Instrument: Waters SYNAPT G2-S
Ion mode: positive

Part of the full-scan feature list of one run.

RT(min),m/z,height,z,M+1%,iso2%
19.42,577.366,1.0e4,-,-,-
19.42,533.339,8.7e3,-,-,-
19.42,555.353,8.0e3,-,-,-
19.42,599.379,7.4e3,2,59,-
19.42,511.326,6.9e3,-,-,-
19.42,621.392,6.8e3,2,48,-
19.42,90.977,6.2e3,-,-,-
19.42,166.134,5.6e3,-,-,-
19.42,643.404,4.4e3,-,-,-
19.42,562.359,4.1e3,-,-,-
19.42,465.337,3.9e3,-,-,-
19.42,665.419,3.3e3,-,-,-
19.42,606.382,3.2e3,-,-,-
19.42,196.181,3.1e3,-,-,-
19.42,549.412,2.7e3,-,-,-
19.47,475.827,3.1e3,-,-,-
19.47,687.432,2.7e3,-,-,-
